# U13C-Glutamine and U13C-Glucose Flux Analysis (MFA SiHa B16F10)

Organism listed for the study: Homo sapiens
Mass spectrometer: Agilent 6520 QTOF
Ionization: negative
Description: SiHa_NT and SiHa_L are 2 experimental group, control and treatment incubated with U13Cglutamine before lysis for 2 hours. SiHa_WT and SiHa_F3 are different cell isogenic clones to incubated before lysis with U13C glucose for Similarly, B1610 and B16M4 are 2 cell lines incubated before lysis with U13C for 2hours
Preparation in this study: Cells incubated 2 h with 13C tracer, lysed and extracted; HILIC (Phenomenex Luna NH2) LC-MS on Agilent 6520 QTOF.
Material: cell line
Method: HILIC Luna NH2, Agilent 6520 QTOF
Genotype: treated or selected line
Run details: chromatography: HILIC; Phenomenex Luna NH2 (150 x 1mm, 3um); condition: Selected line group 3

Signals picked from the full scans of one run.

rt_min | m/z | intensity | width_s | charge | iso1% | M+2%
26.62 | 294.897 | 1.4e4 | 6 | 1 | 17 | -
26.64 | 154.955 | 1.4e5 | 4 | - | - | -
26.64 | 336.907 | 1.1e5 | 11 | 1 | 24 | 18
26.64 | 414.881 | 1.8e4 | 11 | 1 | 33 | -
26.64 | 156.953 | 1.1e4 | 4 | - | - | -
26.64 | 318.896 | 6.8e3 | 4 | - | - | -
26.64 | 439.881 | 5.5e3 | 16 | - | - | -
26.64 | 214.922 | 4.9e3 | 4 | - | - | -
26.67 | 475.842 | 1.9e4 | 331 | - | - | -
26.67 | 457.840 | 7.3e3 | 11 | - | - | -
26.69 | 396.873 | 7.2e4 | 11 | 1 | 30 | -
26.69 | 552.818 | 7.8e3 | 252 | 1 | 41 | 33
26.69 | 214.925 | 4.9e3 | 5 | - | - | -
26.70 | 154.958 | 1.4e5 | 5 | - | - | -
26.70 | 412.833 | 1.6e4 | 11 | - | - | -
26.70 | 274.891 | 1.3e4 | 5 | - | - | -
26.70 | 353.868 | 5.8e3 | 7 | - | - | -
26.72 | 173.968 | 2.4e4 | 5 | - | - | -
26.72 | 534.809 | 2.2e4 | 315 | 1 | 43 | -
26.72 | 156.956 | 1.2e4 | 5 | - | - | -
26.72 | 233.935 | 1.1e4 | 5 | - | - | -
26.74 | 258.932 | 1.9e4 | 5 | - | - | -
26.74 | 293.900 | 1.7e4 | 10 | - | - | -
26.74 | 155.957 | 1.5e4 | 5 | - | - | -
26.74 | 294.900 | 1.5e4 | 5 | - | - | -
26.74 | 207.080 | 9.3e3 | 5 | - | - | -
26.74 | 371.877 | 7.0e3 | 11 | - | - | -
26.74 | 594.777 | 6.4e3 | 222 | - | - | -
26.74 | 306.088 | 5.3e3 | 5 | - | - | -
26.75 | 354.863 | 5.0e3 | 12 | - | - | -
26.80 | 234.924 | 9.7e3 | 55 | - | - | -
26.80 | 312.901 | 7.4e3 | 30 | - | - | -
26.80 | 536.807 | 6.1e3 | 8 | - | - | -
26.82 | 174.957 | 1.8e4 | 57 | - | - | -
26.82 | 412.826 | 1.5e4 | 19 | - | - | -
26.82 | 311.903 | 8.0e3 | 35 | - | - | -
26.82 | 490.802 | 7.0e3 | 25 | - | - | -
26.84 | 154.948 | 1.4e5 | 65 | - | - | -
26.84 | 292.893 | 9.1e4 | 36 | - | - | -
26.84 | 352.859 | 2.5e4 | 28 | 1 | 25 | 22
26.84 | 274.882 | 1.6e4 | 28 | - | - | -
26.84 | 233.925 | 1.2e4 | 61 | - | - | -
26.84 | 430.836 | 1.1e4 | 26 | 1 | 35 | -
26.84 | 214.915 | 5.7e3 | 47 | - | - | -
26.85 | 172.959 | 2.1e5 | 60 | - | - | -
26.85 | 294.891 | 1.6e4 | 33 | - | - | -
26.87 | 232.926 | 7.4e4 | 55 | - | - | -
26.87 | 310.903 | 3.5e4 | 35 | - | - | -
26.87 | 370.870 | 2.9e4 | 28 | 1 | 27 | 23
26.87 | 293.892 | 1.9e4 | 34 | - | - | -
26.87 | 155.948 | 1.6e4 | 58 | - | - | -
26.90 | 136.938 | 3.4e4 | 76 | - | - | -
26.92 | 156.947 | 1.2e4 | 65 | - | - | -
27.12 | 235.182 | 1.1e4 | 17 | - | - | -
27.19 | 271.102 | 5.1e4 | 18 | 1 | 20 | -
27.20 | 211.081 | 4.1e4 | 18 | 1 | 17 | 6
27.20 | 289.058 | 2.8e4 | 18 | 1 | 21 | 11
27.22 | 59.016 | 2.9e4 | 18 | - | - | -
27.22 | 93.036 | 2.0e4 | 18 | 1 | 10 | -
27.25 | 514.674 | 5.8e3 | 19 | - | - | -
27.29 | 227.203 | 1.3e4 | 18 | 1 | 17 | -
27.32 | 265.149 | 3.2e4 | 19 | 1 | 14 | 7
27.37 | 286.102 | 6.7e3 | 21 | - | - | -
27.40 | 345.115 | 7.4e3 | 21 | - | - | -
27.42 | 285.099 | 2.9e4 | 20 | - | - | -
27.59 | 283.265 | 6.3e3 | 23 | 1 | 25 | -
27.69 | 359.118 | 5.1e3 | 22 | - | - | -
27.74 | 543.100 | 1.2e4 | 28 | 1 | 43 | 25
27.77 | 306.077 | 6.3e3 | 108 | - | - | -
27.79 | 405.157 | 1.4e5 | 22 | 1 | 32 | 12
27.79 | 465.170 | 3.4e4 | 22 | 1 | 36 | 15
27.80 | 441.133 | 2.4e4 | 22 | 1 | 33 | 49
28.07 | 286.912 | 5.0e3 | 239 | - | - | -
28.17 | 479.175 | 7.5e3 | 31 | 1 | 43 | 23
28.19 | 263.006 | 1.3e4 | 212 | - | - | -
28.39 | 816.575 | 1.2e4 | 55 | 1 | 50 | -
28.54 | 842.591 | 5.1e3 | 58 | - | - | -
28.59 | 332.270 | 6.2e3 | 51 | - | - | -
28.60 | 392.291 | 7.6e3 | 45 | - | - | -
28.62 | 409.244 | 6.1e3 | 51 | 1 | 32 | -
28.65 | 331.268 | 2.5e4 | 52 | - | - | -
28.69 | 391.289 | 2.8e4 | 47 | - | - | -
28.70 | 600.234 | 1.0e4 | 38 | - | - | -
28.75 | 635.208 | 5.7e3 | 34 | - | - | -
28.79 | 599.232 | 2.0e4 | 38 | - | - | -
29.50 | 768.554 | 1.1e4 | 101 | - | - | -
29.62 | 329.288 | 7.2e3 | 61 | - | - | -
29.64 | 769.557 | 5.2e3 | 93 | - | - | -
29.65 | 390.312 | 6.7e3 | 59 | - | - | -
29.72 | 389.309 | 2.1e4 | 62 | - | - | -
29.82 | 752.559 | 4.9e3 | 178 | - | - | -
30.67 | 746.560 | 6.9e3 | 73 | - | - | -
30.74 | 744.554 | 4.6e4 | 81 | 1 | 48 | -
30.85 | 918.520 | 6.8e3 | 83 | 1 | 60 | 30
30.94 | 770.569 | 5.3e3 | 157 | 1 | 54 | -
31.77 | 847.625 | 6.9e3 | 158 | - | - | -
31.87 | 848.607 | 1.3e4 | 142 | 1 | 50 | 21
32.25 | 846.622 | 1.3e4 | 156 | - | - | -
32.44 | 729.562 | 7.4e3 | 103 | - | - | -
32.59 | 728.558 | 1.5e4 | 109 | - | - | -
